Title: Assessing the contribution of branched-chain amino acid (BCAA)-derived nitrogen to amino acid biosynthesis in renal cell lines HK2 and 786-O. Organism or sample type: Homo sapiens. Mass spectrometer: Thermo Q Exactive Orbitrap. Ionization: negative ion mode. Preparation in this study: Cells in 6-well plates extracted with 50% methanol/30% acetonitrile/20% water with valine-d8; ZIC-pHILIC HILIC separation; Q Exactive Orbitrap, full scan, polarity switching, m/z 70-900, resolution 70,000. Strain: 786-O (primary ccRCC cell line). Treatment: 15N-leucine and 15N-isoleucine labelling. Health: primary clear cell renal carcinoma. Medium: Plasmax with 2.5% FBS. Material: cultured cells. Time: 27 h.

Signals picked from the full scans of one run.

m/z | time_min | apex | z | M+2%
182.075 | 2.65 | 1.8e7 | - | -
139.092 | 2.65 | 1.3e7 | 1 | -
115.076 | 2.65 | 1.6e6 | - | -
176.038 | 2.65 | 1.5e6 | - | -
87.045 | 2.65 | 1.3e6 | - | -
366.165 | 2.65 | 1.2e6 | - | -
123.902 | 2.65 | 9.8e5 | - | -
402.192 | 2.65 | 9.6e5 | - | -
357.047 | 2.67 | 2.1e6 | 1 | 7
268.059 | 2.69 | 9.3e5 | 1 | -
172.957 | 2.82 | 2.1e6 | - | -
218.102 | 2.88 | 3.4e7 | 1 | 1
437.213 | 2.88 | 1.2e6 | 1 | 4
281.098 | 2.88 | 1.0e6 | 1 | -
91.022 | 2.92 | 1.3e6 | - | -
87.045 | 2.92 | 1.2e6 | - | -
100.985 | 3.03 | 1.2e6 | - | -
91.022 | 3.06 | 1.3e6 | - | -
89.024 | 3.12 | 2.4e6 | - | -
89.024 | 3.32 | 6.2e6 | 1 | 1
89.024 | 3.36 | 6.6e6 | 1 | 1
112.051 | 3.42 | 1.2e6 | 1 | -
94.980 | 3.51 | 5.2e6 | - | -
146.965 | 3.59 | 2.4e6 | - | -
164.071 | 3.68 | 6.5e6 | 1 | -
157.123 | 3.68 | 1.0e6 | - | -
116.035 | 3.70 | 8.6e5 | - | -
94.980 | 3.76 | 5.0e6 | - | -
128.035 | 3.87 | 6.7e6 | 1 | 1
157.123 | 4.04 | 1.0e6 | - | -
94.980 | 4.06 | 5.7e6 | - | -
131.084 | 4.11 | 5.0e6 | - | -
131.084 | 4.19 | 6.3e6 | 1 | -
146.045 | 4.19 | 4.5e6 | 1 | -
130.087 | 4.19 | 3.5e6 | 1 | 11
94.980 | 4.43 | 6.0e6 | - | -
172.957 | 4.43 | 4.2e6 | - | -
157.123 | 4.43 | 1.0e6 | - | -
101.060 | 4.52 | 1.4e6 | - | -
148.043 | 4.67 | 9.5e5 | - | -
148.043 | 4.75 | 1.3e6 | - | -
100.985 | 4.77 | 1.2e6 | 1 | -
94.980 | 4.82 | 5.8e6 | - | -
157.123 | 4.94 | 1.0e6 | - | -
91.022 | 5.05 | 1.2e6 | - | -
143.107 | 5.05 | 1.1e6 | - | -
203.082 | 5.09 | 1.1e7 | 1 | -
94.980 | 5.14 | 5.8e6 | - | -
157.123 | 5.14 | 1.0e6 | - | -
94.980 | 5.39 | 6.3e6 | - | -
169.849 | 5.46 | 9.4e5 | - | -
100.985 | 5.50 | 1.2e6 | - | -
169.849 | 5.59 | 1.2e6 | - | -
167.851 | 5.59 | 8.5e5 | - | -
157.123 | 5.65 | 1.0e6 | - | -
100.985 | 5.67 | 1.1e6 | - | -
80.917 | 5.67 | 9.0e5 | - | -
101.060 | 5.72 | 1.3e6 | - | -
143.107 | 5.72 | 1.0e6 | - | -
94.980 | 5.76 | 5.6e6 | - | -
116.071 | 5.76 | 3.9e6 | 1 | -
123.902 | 5.76 | 1.6e6 | 1 | 40
135.029 | 5.76 | 8.7e5 | - | -
124.121 | 5.84 | 7.5e6 | 1 | 1
167.836 | 5.86 | 1.1e6 | - | -
167.836 | 5.97 | 3.0e6 | - | -
91.022 | 5.97 | 1.2e6 | - | -
169.833 | 6.01 | 4.2e6 | - | -
171.831 | 6.01 | 2.0e6 | - | -
96.969 | 6.03 | 6.4e6 | - | -
92.928 | 6.05 | 9.9e5 | - | -
91.022 | 6.07 | 1.1e6 | - | -
96.969 | 6.22 | 1.0e7 | - | -
91.022 | 6.24 | 9.7e5 | - | -
115.053 | 6.26 | 1.0e6 | 1 | -
114.056 | 6.28 | 9.3e6 | 1 | 1
134.865 | 6.28 | 6.8e6 | - | -
134.894 | 6.28 | 3.9e6 | - | -
136.862 | 6.28 | 2.1e6 | - | -
92.928 | 6.32 | 2.2e6 | - | -
115.076 | 6.37 | 1.2e6 | - | -
134.894 | 6.41 | 3.6e6 | - | -
91.022 | 6.43 | 9.0e5 | - | -
237.124 | 6.47 | 3.6e6 | - | -
135.029 | 6.47 | 1.8e6 | - | -
273.100 | 6.47 | 1.1e6 | 1 | 30
98.966 | 6.49 | 5.7e6 | - | -
208.934 | 6.53 | 2.7e7 | 1 | 41
209.933 | 6.53 | 2.8e6 | 1 | 37
92.928 | 6.55 | 6.7e6 | - | -
286.911 | 6.55 | 6.5e6 | - | -
288.908 | 6.55 | 2.7e6 | - | -
287.910 | 6.55 | 9.7e5 | - | -
232.924 | 6.58 | 2.6e6 | - | -
172.957 | 6.58 | 2.1e6 | - | -
336.897 | 6.58 | 1.3e6 | 1 | 13
96.922 | 6.60 | 9.8e5 | - | -
94.925 | 6.62 | 5.1e6 | - | -
312.907 | 6.62 | 2.8e6 | - | -
96.969 | 6.64 | 1.6e7 | - | -
246.056 | 6.64 | 9.2e5 | - | -
98.966 | 6.66 | 6.0e6 | - | -
314.904 | 6.66 | 1.2e6 | - | -
252.941 | 6.70 | 1.1e6 | - | -
114.056 | 6.74 | 8.6e5 | - | -
330.918 | 6.77 | 2.9e6 | 1 | 42
135.029 | 6.77 | 1.0e6 | - | -
198.953 | 6.79 | 1.6e6 | - | -
96.969 | 6.83 | 1.6e7 | - | -
258.920 | 6.83 | 9.8e5 | - | -
98.966 | 6.89 | 6.0e6 | - | -
134.894 | 6.89 | 1.8e6 | - | -
146.082 | 6.89 | 1.2e6 | - | -
91.022 | 6.89 | 8.7e5 | - | -
98.966 | 6.98 | 6.3e6 | 1 | -
96.969 | 7.11 | 1.7e7 | 1 | 39
146.082 | 7.11 | 4.4e6 | 1 | -
92.928 | 7.13 | 6.7e6 | - | -
196.074 | 7.13 | 6.2e6 | 1 | 36
134.894 | 7.13 | 2.7e6 | - | -
288.908 | 7.15 | 2.5e6 | - | -
391.025 | 7.15 | 1.8e6 | - | -
287.051 | 7.17 | 8.3e7 | 1 | 3
208.934 | 7.17 | 2.3e7 | - | -
288.048 | 7.17 | 2.2e7 | 1 | 2
111.020 | 7.17 | 1.5e7 | 1 | 1
210.931 | 7.17 | 9.8e6 | 1 | 6
215.032 | 7.17 | 4.4e6 | 1 | 33
112.017 | 7.17 | 4.4e6 | 1 | -
243.061 | 7.17 | 2.3e6 | 1 | 2
209.933 | 7.17 | 2.2e6 | 1 | 41
143.107 | 7.19 | 9.4e5 | - | -
134.894 | 7.23 | 3.8e6 | - | -
135.029 | 7.23 | 1.3e6 | 1 | -
132.867 | 7.26 | 7.1e6 | - | -
136.891 | 7.26 | 1.3e6 | - | -
180.066 | 7.28 | 3.0e6 | 1 | -
101.024 | 7.28 | 9.1e5 | - | -
167.836 | 7.30 | 3.9e6 | - | -
101.060 | 7.30 | 1.3e6 | - | -
222.097 | 7.30 | 1.3e6 | 1 | -
171.831 | 7.32 | 2.6e6 | - | -
143.107 | 7.34 | 1.1e6 | - | -
87.045 | 7.36 | 1.2e6 | - | -
157.123 | 7.36 | 1.1e6 | - | -
100.985 | 7.36 | 9.2e5 | - | -
115.076 | 7.39 | 1.5e6 | - | -
91.022 | 7.39 | 1.3e6 | - | -
167.836 | 7.45 | 3.9e6 | - | -
169.833 | 7.47 | 5.5e6 | - | -
94.980 | 7.47 | 5.3e6 | - | -
101.060 | 7.47 | 1.4e6 | - | -
167.020 | 7.54 | 9.1e6 | 1 | 1
91.022 | 7.58 | 1.3e6 | - | -
167.836 | 7.69 | 3.5e6 | - | -
98.967 | 7.69 | 1.4e6 | - | -
183.081 | 7.69 | 1.3e6 | - | -
92.928 | 7.69 | 9.9e5 | - | -
217.048 | 7.71 | 2.8e6 | 1 | 35
134.894 | 7.73 | 1.3e6 | - | -
87.045 | 7.73 | 1.1e6 | - | -
102.056 | 7.79 | 9.3e5 | 1 | -
100.985 | 7.84 | 1.2e6 | - | -
181.071 | 7.86 | 1.7e6 | 1 | -
123.902 | 7.86 | 1.6e6 | - | -
94.980 | 7.90 | 6.1e6 | - | -
167.836 | 7.92 | 1.6e6 | - | -
87.045 | 7.94 | 1.1e6 | - | -
94.980 | 7.97 | 6.3e6 | - | -
91.022 | 7.97 | 1.2e6 | - | -
123.902 | 7.99 | 1.8e6 | - | -
100.985 | 7.99 | 1.2e6 | - | -
157.123 | 8.07 | 1.1e6 | - | -
245.042 | 8.09 | 4.0e6 | 1 | -
91.022 | 8.11 | 1.2e6 | - | -
87.045 | 8.27 | 1.1e6 | - | -
157.123 | 8.31 | 1.1e6 | - | -
123.902 | 8.35 | 1.9e6 | - | -
91.022 | 8.37 | 1.3e6 | - | -
166.054 | 8.44 | 1.8e6 | - | -
154.947 | 8.44 | 8.9e5 | - | -
195.050 | 8.48 | 1.9e6 | 1 | 2
101.060 | 8.59 | 1.4e6 | - | -
154.947 | 8.59 | 8.9e5 | - | -
94.980 | 8.61 | 6.7e6 | - | -
100.985 | 8.63 | 1.3e6 | - | -
215.032 | 8.63 | 1.0e6 | 1 | 29
94.980 | 8.67 | 6.8e6 | - | -
157.123 | 8.72 | 1.1e6 | - | -
259.090 | 8.78 | 1.2e6 | 1 | -
87.045 | 8.78 | 1.1e6 | - | -
298.113 | 8.80 | 2.4e6 | 1 | 2
292.015 | 8.82 | 2.3e6 | - | -
118.051 | 8.84 | 1.3e7 | 1 | 1
265.047 | 8.84 | 9.3e5 | 1 | 7
208.984 | 8.87 | 1.0e6 | - | -
271.003 | 8.91 | 4.3e6 | - | -
87.045 | 8.91 | 1.1e6 | - | -
123.902 | 8.97 | 1.5e6 | - | -
143.107 | 8.99 | 1.1e6 | - | -
124.007 | 9.01 | 1.0e8 | 1 | 4
249.021 | 9.01 | 3.5e6 | 1 | 10
91.022 | 9.03 | 1.3e6 | - | -
297.971 | 9.05 | 4.0e6 | - | -
375.949 | 9.12 | 1.6e6 | - | -
115.076 | 9.12 | 1.5e6 | - | -
304.070 | 9.12 | 1.3e6 | 1 | -
91.022 | 9.14 | 1.4e6 | - | -
87.045 | 9.14 | 1.2e6 | - | -
94.980 | 9.29 | 7.8e6 | - | -
88.040 | 9.29 | 2.2e6 | - | -
194.905 | 9.31 | 1.4e6 | - | -
232.924 | 9.31 | 1.2e6 | - | -
87.045 | 9.33 | 1.1e6 | - | -
130.050 | 9.35 | 1.4e6 | 1 | -
154.947 | 9.35 | 1.3e6 | - | -
94.980 | 9.39 | 8.5e6 | - | -
88.040 | 9.41 | 1.1e7 | 1 | 1
118.051 | 9.41 | 3.3e6 | - | -
143.107 | 9.44 | 1.1e6 | - | -
155.065 | 9.46 | 2.0e6 | - | -
88.040 | 9.48 | 1.2e7 | 1 | 1
283.113 | 9.48 | 2.5e6 | 1 | -
130.062 | 9.50 | 8.9e6 | 1 | 1
115.076 | 9.50 | 1.6e6 | 1 | -
152.044 | 9.50 | 1.4e6 | 1 | 9
154.062 | 9.54 | 3.2e7 | 1 | 1
307.113 | 9.54 | 1.1e6 | - | -
387.164 | 9.56 | 2.5e6 | 1 | 3
123.902 | 9.56 | 1.8e6 | - | -
318.095 | 9.60 | 2.4e7 | 1 | 2
197.021 | 9.60 | 2.8e6 | 1 | 1
226.048 | 9.60 | 9.0e5 | - | -
171.006 | 9.62 | 1.5e7 | 1 | 1
256.095 | 9.62 | 3.7e6 | 1 | 1
157.123 | 9.62 | 1.1e6 | - | -
192.987 | 9.62 | 1.0e6 | 1 | -
93.034 | 9.64 | 2.2e6 | - | -
101.060 | 9.64 | 1.4e6 | - | -
91.022 | 9.71 | 1.4e6 | - | -
108.012 | 9.73 | 9.0e5 | - | -
239.139 | 9.73 | 8.7e5 | - | -
87.045 | 9.75 | 1.1e6 | - | -
100.985 | 9.79 | 1.5e6 | - | -
115.076 | 9.79 | 1.5e6 | - | -
143.107 | 9.79 | 1.1e6 | - | -
195.050 | 9.81 | 9.5e5 | 1 | -
94.980 | 9.83 | 8.4e6 | - | -
91.022 | 9.88 | 1.3e6 | - | -
154.947 | 9.90 | 1.3e6 | - | -
167.043 | 9.98 | 1.0e6 | - | -
94.980 | 10.00 | 7.6e6 | - | -
145.061 | 10.04 | 4.0e7 | 1 | 1
313.112 | 10.06 | 2.2e6 | 1 | 2
127.051 | 10.06 | 1.9e6 | 1 | -
167.043 | 10.06 | 1.4e6 | 1 | -
128.035 | 10.06 | 1.1e6 | 1 | -
319.026 | 10.08 | 2.2e6 | 1 | 8
131.046 | 10.15 | 4.1e6 | 1 | 1
115.076 | 10.15 | 1.5e6 | - | -
91.022 | 10.17 | 1.3e6 | - | -
154.947 | 10.19 | 1.3e6 | - | -
94.980 | 10.21 | 8.4e6 | - | -
115.076 | 10.23 | 1.5e6 | - | -
116.928 | 10.25 | 8.6e5 | - | -
194.905 | 10.27 | 1.9e6 | - | -
124.007 | 10.27 | 1.2e6 | - | -
208.934 | 10.27 | 1.1e6 | - | -
87.045 | 10.27 | 1.0e6 | - | -
132.867 | 10.27 | 9.9e5 | - | -
90.971 | 10.29 | 9.0e5 | - | -
100.985 | 10.31 | 1.6e6 | - | -
87.045 | 10.34 | 1.0e6 | - | -
172.957 | 10.36 | 7.3e6 | - | -
232.924 | 10.36 | 1.6e6 | - | -
91.022 | 10.36 | 1.3e6 | - | -
161.045 | 10.40 | 4.6e6 | 1 | -
143.107 | 10.40 | 1.1e6 | - | -
115.076 | 10.42 | 1.5e6 | - | -
104.035 | 10.42 | 1.2e6 | - | -
146.045 | 10.44 | 3.1e7 | - | -
147.042 | 10.44 | 8.7e6 | 1 | -
102.056 | 10.44 | 2.7e6 | - | -
218.066 | 10.46 | 2.7e6 | 1 | 3
103.053 | 10.46 | 1.1e6 | - | -
93.034 | 10.48 | 2.1e6 | - | -
152.534 | 10.50 | 2.0e6 | 2 | -
272.088 | 10.50 | 1.2e6 | - | -
146.045 | 10.52 | 2.0e8 | - | -
306.076 | 10.52 | 1.6e8 | - | -
147.042 | 10.52 | 5.8e7 | - | -
307.072 | 10.52 | 4.3e7 | 1 | 4
308.071 | 10.52 | 5.6e6 | 1 | 4
328.058 | 10.52 | 2.7e6 | - | -
613.159 | 10.52 | 1.7e6 | - | -
614.157 | 10.52 | 1.1e6 | 1 | 17
188.056 | 10.56 | 4.5e6 | 1 | -
189.053 | 10.56 | 1.2e6 | - | -
128.035 | 10.60 | 2.4e7 | 1 | 2
129.032 | 10.60 | 7.0e6 | 1 | -
146.045 | 10.63 | 3.0e8 | 1 | 2
147.042 | 10.63 | 8.8e7 | 1 | 1
102.056 | 10.63 | 2.3e7 | 1 | 1
103.053 | 10.63 | 6.6e6 | 1 | -
168.027 | 10.63 | 5.6e6 | 1 | 2
315.080 | 10.63 | 3.0e6 | - | -
316.076 | 10.63 | 1.7e6 | 1 | -
169.024 | 10.63 | 1.7e6 | 1 | -
123.902 | 10.69 | 2.2e6 | - | -
662.100 | 10.71 | 6.4e6 | 1 | 11
540.052 | 10.71 | 2.2e6 | 1 | 8
87.045 | 10.73 | 1.1e6 | - | -
214.048 | 10.75 | 1.8e7 | 1 | 1
174.040 | 10.77 | 1.5e6 | - | -
101.060 | 10.77 | 1.4e6 | - | -
320.010 | 10.77 | 1.1e6 | - | -
93.034 | 10.80 | 2.2e6 | - | -
90.971 | 10.82 | 1.1e6 | - | -
121.029 | 10.84 | 9.0e5 | - | -
100.985 | 10.86 | 1.5e6 | - | -
174.040 | 10.90 | 2.0e7 | 1 | 2
175.037 | 10.92 | 4.9e6 | 1 | 1
91.022 | 10.92 | 1.3e6 | - | -
132.030 | 10.94 | 5.3e7 | 1 | 1
133.027 | 10.94 | 1.5e7 | 1 | 1
115.003 | 10.94 | 1.2e6 | 1 | -
174.088 | 10.96 | 2.2e6 | 1 | -
88.040 | 10.96 | 2.0e6 | 1 | 1
287.049 | 10.96 | 1.2e6 | 1 | 8
154.012 | 10.96 | 1.2e6 | 1 | 21
131.082 | 11.01 | 1.5e6 | 1 | -
91.022 | 11.01 | 1.3e6 | - | -
87.045 | 11.03 | 1.1e6 | - | -
154.947 | 11.09 | 1.4e6 | - | -
94.980 | 11.11 | 8.7e6 | - | -
91.022 | 11.22 | 1.3e6 | - | -
115.076 | 11.24 | 1.5e6 | - | -
232.924 | 11.26 | 1.7e6 | - | -
244.058 | 11.26 | 1.1e6 | 1 | -
94.980 | 11.30 | 9.3e6 | - | -
182.058 | 11.30 | 8.5e5 | - | -
172.957 | 11.32 | 9.1e6 | - | -
154.947 | 11.32 | 1.9e6 | - | -
173.957 | 11.32 | 9.8e5 | - | -
94.980 | 11.36 | 9.0e6 | - | -
129.019 | 11.38 | 1.7e6 | 1 | -
157.123 | 11.38 | 9.9e5 | - | -
154.947 | 11.41 | 1.5e6 | - | -
147.029 | 11.43 | 9.7e6 | 1 | 1
101.024 | 11.49 | 4.9e6 | 1 | 1
115.076 | 11.49 | 1.4e6 | - | -
179.055 | 11.51 | 4.5e7 | 1 | 1
145.014 | 11.51 | 1.8e7 | 1 | 1
161.045 | 11.53 | 1.9e6 | 1 | -
359.119 | 11.55 | 3.2e6 | 1 | 3
242.051 | 11.55 | 1.4e6 | 1 | -
215.032 | 11.59 | 1.1e6 | 1 | 34
91.022 | 11.61 | 1.3e6 | - | -
606.073 | 11.63 | 1.0e7 | 1 | 9
302.533 | 11.63 | 1.2e6 | 2 | -
628.055 | 11.63 | 9.2e5 | 1 | 9
154.947 | 11.78 | 1.6e6 | - | -
157.123 | 11.78 | 9.9e5 | - | -
172.957 | 11.80 | 8.2e6 | - | -
194.905 | 11.82 | 3.8e6 | - | -
272.882 | 11.82 | 8.7e5 | - | -
116.928 | 11.85 | 1.8e6 | - | -
94.980 | 11.87 | 9.1e6 | - | -
100.985 | 11.87 | 1.9e6 | 1 | -
133.014 | 11.91 | 6.8e7 | - | -
90.971 | 11.91 | 1.6e6 | - | -
115.076 | 11.91 | 1.3e6 | - | -
333.058 | 11.93 | 9.4e5 | 1 | 2
133.014 | 11.99 | 1.3e8 | 1 | 1
115.003 | 12.02 | 1.0e7 | 1 | 1
91.022 | 12.02 | 1.3e6 | - | -
143.107 | 12.02 | 1.0e6 | - | -
90.971 | 12.04 | 1.6e6 | - | -
96.969 | 12.06 | 1.7e7 | - | -
78.959 | 12.08 | 3.1e6 | - | -
230.990 | 12.10 | 1.2e6 | - | -
115.076 | 12.12 | 1.4e6 | - | -
96.969 | 12.17 | 1.0e8 | - | -
87.045 | 12.17 | 1.1e6 | - | -
158.925 | 12.17 | 1.1e6 | - | -
143.107 | 12.17 | 1.0e6 | - | -
78.959 | 12.19 | 6.9e6 | - | -
91.022 | 12.19 | 1.3e6 | - | -
101.060 | 12.19 | 1.2e6 | - | -
118.951 | 12.19 | 1.1e6 | - | -
90.971 | 12.19 | 1.1e6 | - | -
157.123 | 12.21 | 1.1e6 | - | -
292.923 | 12.23 | 1.4e7 | - | -
196.950 | 12.23 | 1.0e6 | - | -
96.966 | 12.23 | 8.7e5 | - | -
93.034 | 12.25 | 1.9e6 | - | -
314.904 | 12.25 | 1.7e6 | - | -
390.899 | 12.25 | 1.7e6 | - | -
101.060 | 12.25 | 1.4e6 | 1 | -
96.969 | 12.27 | 1.0e8 | 1 | 1
